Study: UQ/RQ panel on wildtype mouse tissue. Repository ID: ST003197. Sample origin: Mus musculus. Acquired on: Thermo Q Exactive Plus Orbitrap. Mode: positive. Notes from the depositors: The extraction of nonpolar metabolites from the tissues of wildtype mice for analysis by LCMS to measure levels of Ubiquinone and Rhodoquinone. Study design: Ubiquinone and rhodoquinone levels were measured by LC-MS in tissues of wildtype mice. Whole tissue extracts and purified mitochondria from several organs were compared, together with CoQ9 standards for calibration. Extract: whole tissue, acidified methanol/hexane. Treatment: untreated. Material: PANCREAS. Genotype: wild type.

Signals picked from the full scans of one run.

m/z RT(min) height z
839.673 5.18 3.4e4 1
682.602 5.18 2.6e4 -
879.762 5.18 2.2e4 -
668.649 5.18 1.8e4 -
865.686 5.19 4.8e4 1
853.739 5.19 3.9e4 1
889.763 5.19 3.4e4 -
824.662 5.19 3.2e4 1
834.729 5.19 2.8e4 1
931.694 5.19 1.9e4 -
863.776 5.19 1.8e4 -
922.743 5.20 2.4e4 -
750.525 5.20 2.1e4 -
863.754 5.20 1.7e4 -
860.742 5.21 4.1e4 1
887.760 5.21 3.3e4 -
940.790 5.21 2.4e4 -
915.762 5.21 2.2e4 -
688.523 5.21 2.1e4 -
642.510 5.21 1.9e4 -
687.387 5.21 1.9e4 -
980.279 5.21 1.8e4 -
734.567 5.21 1.6e4 -
924.776 5.21 1.5e4 -
916.763 5.22 2.7e4 -
663.632 5.22 2.2e4 -
879.585 5.22 1.8e4 -
881.642 5.22 1.7e4 -
892.697 5.23 3.6e4 -
932.813 5.23 2.8e4 -
953.728 5.23 1.6e4 1
929.743 5.23 1.6e4 -
930.740 5.23 1.5e4 -
790.539 5.23 1.5e4 -
815.664 5.23 1.5e4 -
937.739 5.24 4.3e4 -
906.788 5.24 4.3e4 -
927.712 5.24 2.2e4 -
775.570 5.24 2.0e4 -
908.659 5.24 1.8e4 -
970.757 5.24 1.6e4 -
942.763 5.25 3.4e4 -
872.761 5.25 1.7e4 -
644.625 5.26 4.0e4 1
943.749 5.26 3.2e4 1
938.765 5.26 2.6e4 -
880.772 5.26 2.2e4 -
818.456 5.26 1.9e4 -
723.508 5.26 1.9e4 -
751.531 5.26 1.8e4 -
981.282 5.26 1.8e4 1
658.614 5.26 1.7e4 1
624.634 5.26 1.6e4 -
933.663 5.27 2.0e4 -
882.654 5.27 1.5e4 -
885.703 5.30 4.9e4 -
713.445 5.30 3.0e4 -
907.656 5.30 2.7e4 -
796.524 5.30 2.1e4 -
632.542 5.31 3.0e4 -
649.431 5.31 1.8e4 -
814.666 5.31 1.8e4 1
871.729 5.32 3.2e4 -
881.758 5.32 2.1e4 -
936.723 5.32 2.0e4 -
848.763 5.32 1.8e4 -
809.585 5.32 1.6e4 -
649.443 5.32 1.6e4 -
874.787 5.32 1.6e4 -
949.668 5.32 1.5e4 -
838.771 5.33 2.5e4 -
843.710 5.34 4.1e4 1
923.776 5.34 2.7e4 -
874.774 5.34 1.8e4 -
739.508 5.35 3.2e4 1
866.714 5.35 3.0e4 -
666.696 5.35 2.6e4 -
635.460 5.35 2.0e4 -
941.781 5.35 1.7e4 -
761.600 5.36 2.2e4 -
840.709 5.36 1.9e4 -
731.562 5.36 1.9e4 -
812.619 5.36 1.8e4 -
771.571 5.36 1.8e4 -
811.602 5.36 1.7e4 -
680.665 5.36 1.5e4 -
933.685 5.37 3.1e4 1
938.745 5.37 2.3e4 -
732.550 5.37 2.2e4 -
840.695 5.37 1.9e4 -
859.690 5.37 1.9e4 -
601.518 5.37 1.6e4 -
729.553 5.37 1.6e4 -
907.669 5.38 4.7e4 1
658.646 5.38 4.2e4 1
791.543 5.38 2.7e4 1
855.758 5.38 2.6e4 -
731.421 5.38 2.3e4 -
879.592 5.38 2.0e4 -
655.381 5.38 1.9e4 -
861.493 5.38 1.9e4 -
605.402 5.38 1.7e4 -
858.682 5.38 1.6e4 -
887.771 5.39 4.5e4 -
918.720 5.39 4.3e4 -
701.409 5.39 1.9e4 -
687.398 5.39 1.5e4 -
621.439 5.40 2.6e4 -
769.555 5.40 1.7e4 -
836.736 5.41 3.8e4 -
600.463 5.41 2.7e4 -
635.454 5.41 1.8e4 -
710.504 5.41 1.5e4 -
752.559 5.42 4.9e4 -
968.794 5.42 2.7e4 -
783.569 5.42 2.7e4 -
679.470 5.42 1.7e4 -
989.706 5.42 1.7e4 -
784.582 5.43 4.8e4 1
743.542 5.43 4.1e4 -
935.705 5.43 4.0e4 1
913.702 5.43 3.2e4 -
917.794 5.43 2.9e4 -
742.541 5.43 2.6e4 -
837.752 5.43 2.2e4 -
748.545 5.43 1.8e4 -
813.625 5.43 1.5e4 -
737.552 5.45 3.3e4 -
796.523 5.45 2.1e4 -
793.572 5.45 1.8e4 -
967.646 5.45 1.6e4 -
910.699 5.46 4.3e4 -
891.781 5.46 3.6e4 -
745.546 5.46 3.4e4 1
940.669 5.46 2.3e4 -
941.711 5.46 1.6e4 -
977.717 5.46 1.5e4 -
610.613 5.47 3.3e4 -
925.724 5.47 1.6e4 -
965.695 5.49 4.8e4 1
949.731 5.49 3.0e4 -
878.763 5.49 1.7e4 -
771.577 5.50 1.9e4 -
967.669 5.50 1.8e4 -
858.672 5.50 1.8e4 -
938.731 5.52 1.6e4 -
793.590 5.52 1.6e4 -
806.568 5.54 2.1e4 -
819.597 5.54 1.8e4 -
788.630 5.55 3.1e4 -
796.653 5.56 4.6e4 -
935.706 5.56 3.1e4 -
891.672 5.56 3.1e4 -
717.433 5.56 2.7e4 1
797.642 5.56 2.3e4 -
876.783 5.56 2.3e4 -
925.768 5.56 2.0e4 -
818.469 5.56 2.0e4 -
945.760 5.56 1.9e4 -
716.431 5.56 1.8e4 -
642.509 5.57 1.8e4 -
811.610 5.58 2.1e4 -
753.559 5.58 2.0e4 -
873.704 5.59 4.8e4 -
874.683 5.59 2.8e4 -
847.676 5.59 2.5e4 -
865.645 5.59 2.1e4 -
686.542 5.59 1.7e4 -
975.747 5.59 1.6e4 -
872.746 5.60 4.8e4 -
842.720 5.60 4.7e4 1
889.641 5.60 3.8e4 1
970.791 5.60 2.3e4 1
737.547 5.60 2.1e4 -
863.625 5.61 2.9e4 1
887.710 5.61 2.7e4 -
874.691 5.61 2.0e4 -
934.686 5.61 1.6e4 -
794.592 5.61 1.5e4 -
745.562 5.62 2.3e4 -
913.723 5.63 4.1e4 -
631.625 5.63 2.1e4 -
818.453 5.63 1.8e4 -
687.386 5.63 1.8e4 -
771.583 5.64 1.7e4 -
619.429 5.64 1.5e4 -
866.794 5.65 4.4e4 -
808.592 5.65 3.6e4 1
965.691 5.65 1.8e4 -
946.792 5.66 3.3e4 -
939.745 5.66 2.6e4 -
601.530 5.66 2.2e4 -
649.437 5.66 1.6e4 -
646.646 5.67 2.8e4 1
967.694 5.67 2.5e4 1
845.740 5.67 2.0e4 1
635.464 5.67 1.9e4 -
614.490 5.67 1.9e4 -
914.775 5.68 4.1e4 -
631.642 5.68 1.9e4 -
867.685 5.69 4.6e4 -
862.751 5.69 3.2e4 -
889.785 5.69 2.4e4 -
679.481 5.69 2.2e4 -
917.798 5.70 3.9e4 -
912.719 5.70 3.8e4 -
780.548 5.70 2.7e4 -
938.732 5.70 2.3e4 -
774.432 5.70 2.1e4 -
796.543 5.70 1.7e4 -
931.673 5.70 1.5e4 -
944.851 5.71 2.2e4 -
883.663 5.73 2.5e4 -
879.599 5.73 1.7e4 -
865.792 5.74 3.2e4 -
716.553 5.75 1.8e4 -
843.712 5.75 1.6e4 -
914.746 5.76 1.8e4 -
856.750 5.76 1.6e4 -
937.727 5.77 3.9e4 -
788.630 5.77 2.8e4 -
776.572 5.77 1.6e4 -
757.462 5.78 1.6e4 -
752.535 5.79 3.2e4 -
792.559 5.80 2.1e4 1
601.516 5.80 2.0e4 1
764.522 5.83 3.8e4 1
944.689 5.83 1.8e4 -
611.354 5.83 1.7e4 -
889.659 5.84 3.1e4 -
886.709 5.84 2.6e4 -
879.590 5.84 2.1e4 -
811.600 5.84 1.7e4 -
672.531 5.85 2.2e4 -
796.523 5.86 1.7e4 -
934.683 5.86 1.7e4 -
731.404 5.86 1.6e4 -
889.671 5.87 2.2e4 -
789.618 5.88 1.5e4 -
823.685 5.91 4.2e4 1
665.466 5.91 3.2e4 -
674.426 5.91 2.7e4 1
818.721 5.91 2.7e4 1
879.760 5.91 2.6e4 1
959.683 5.91 2.6e4 -
649.429 5.91 2.3e4 -
600.492 5.91 2.0e4 -
732.555 5.91 1.5e4 -
678.677 5.92 3.5e4 1
660.669 5.92 3.1e4 1
923.767 5.92 2.9e4 -
924.806 5.92 2.4e4 -
651.657 5.92 1.9e4 -
797.673 5.94 1.9e4 -
839.652 5.95 4.1e4 -
910.700 5.95 3.2e4 -
907.666 5.95 3.1e4 -
774.432 5.95 2.8e4 -
840.672 5.95 2.7e4 1
868.700 5.95 2.1e4 -
819.587 5.95 2.0e4 -
872.769 5.96 4.6e4 -
814.648 5.96 2.6e4 -
915.711 5.96 2.2e4 -
775.570 5.96 2.0e4 -
601.514 5.97 1.9e4 1
648.405 5.97 1.7e4 -
923.217 5.98 1.5e4 1
933.680 5.99 3.3e4 1
907.660 5.99 3.1e4 1
771.650 5.99 2.7e4 1
853.738 5.99 2.6e4 -
813.636 5.99 2.3e4 -
882.679 5.99 2.2e4 -
779.154 6.00 3.1e4 1
631.624 6.00 2.0e4 -
873.777 6.00 1.9e4 -
626.397 6.00 1.9e4 1
648.417 6.00 1.9e4 -
818.455 6.00 1.7e4 -
879.590 6.00 1.6e4 -
811.594 6.00 1.6e4 -
793.570 6.00 1.6e4 -
757.461 6.00 1.5e4 -
774.448 6.01 2.2e4 -
688.523 6.01 2.1e4 -
858.675 6.01 1.5e4 -
687.388 6.02 1.9e4 -
808.681 6.05 3.4e4 1
792.558 6.05 1.8e4 -
753.526 6.05 1.8e4 -
914.735 6.05 1.7e4 -
732.551 6.05 1.6e4 -
934.693 6.05 1.6e4 -
939.741 6.06 2.4e4 1
955.744 6.06 1.5e4 -
892.685 6.07 2.9e4 -
920.838 6.08 1.7e4 -
765.517 6.09 1.6e4 -
892.808 6.10 2.9e4 -
600.471 6.10 2.2e4 -
626.582 6.11 2.1e4 -
876.703 6.12 1.5e4 -
642.607 6.13 1.7e4 -
907.674 6.14 2.8e4 -
679.476 6.14 1.8e4 -
908.689 6.14 1.8e4 -
861.494 6.14 1.7e4 -
931.705 6.14 1.6e4 -
666.608 6.15 3.7e4 -
885.674 6.15 2.1e4 -
858.774 6.15 1.8e4 1
889.723 6.15 1.6e4 -
792.571 6.15 1.6e4 -
757.452 6.15 1.6e4 -
865.682 6.16 2.2e4 -
649.439 6.16 1.5e4 -
611.580 6.17 3.5e4 -
636.591 6.17 2.6e4 1
879.622 6.17 1.5e4 -
654.609 6.18 3.0e4 1
765.526 6.18 1.9e4 -
642.599 6.18 1.8e4 -
667.612 6.19 1.7e4 -
702.539 6.19 1.7e4 -
694.634 6.21 2.5e4 -
670.625 6.21 2.4e4 -
948.808 6.22 4.8e4 1
796.524 6.22 1.8e4 -
624.600 6.22 1.6e4 -
682.640 6.22 1.6e4 -
767.533 6.25 1.6e4 -
913.722 6.26 2.7e4 -
818.474 6.26 1.7e4 -
765.524 6.27 1.7e4 -
676.449 6.30 2.1e4 -
961.697 6.30 1.9e4 1
858.671 6.30 1.6e4 -
677.457 6.31 2.2e4 -
884.683 6.32 2.4e4 -
676.442 6.32 2.1e4 -
938.239 6.32 1.5e4 1
669.424 6.33 4.7e4 -
774.449 6.33 3.5e4 -
938.737 6.33 2.9e4 -
687.400 6.33 2.4e4 -
631.640 6.33 2.2e4 -
731.424 6.33 2.1e4 -
757.454 6.33 2.0e4 -
861.491 6.33 2.0e4 -
619.428 6.33 1.8e4 -
949.655 6.33 1.7e4 -
621.439 6.34 2.6e4 -
881.758 6.34 1.7e4 -
912.225 6.36 1.7e4 -
752.513 6.37 3.0e4 -
672.528 6.37 2.3e4 -
650.433 6.37 2.3e4 1
870.699 6.37 2.1e4 -
884.697 6.37 1.9e4 -
925.235 6.37 1.9e4 2
906.757 6.37 1.6e4 -
842.676 6.38 4.7e4 -
855.759 6.38 2.4e4 -
600.486 6.38 2.1e4 -
658.510 6.38 2.1e4 -
875.797 6.38 2.0e4 -
935.701 6.39 3.3e4 -
688.524 6.39 2.0e4 -
820.740 6.41 4.8e4 1
679.480 6.41 2.3e4 -
913.224 6.41 1.6e4 -
621.433 6.43 2.8e4 -
649.436 6.43 2.4e4 -
600.476 6.43 2.3e4 -
936.699 6.43 2.3e4 -
884.688 6.43 2.2e4 -
880.619 6.44 2.9e4 -
751.525 6.44 1.5e4 -
843.692 6.45 1.8e4 -
815.666 6.45 1.6e4 -
886.710 6.45 1.6e4 1
764.522 6.46 2.2e4 -
870.713 6.46 1.7e4 -
884.692 6.47 2.4e4 -
814.645 6.47 1.5e4 -
907.660 6.49 3.2e4 -
881.634 6.49 2.0e4 -
774.435 6.49 2.0e4 1
649.427 6.49 1.9e4 -
835.566 6.50 2.0e4 -
955.774 6.51 3.5e4 1
737.553 6.51 2.9e4 -
947.746 6.52 2.3e4 -
950.835 6.52 2.1e4 -
621.442 6.53 2.7e4 -
863.619 6.53 2.1e4 -
636.600 6.53 1.9e4 -
973.748 6.53 1.7e4 -
967.655 6.53 1.6e4 -
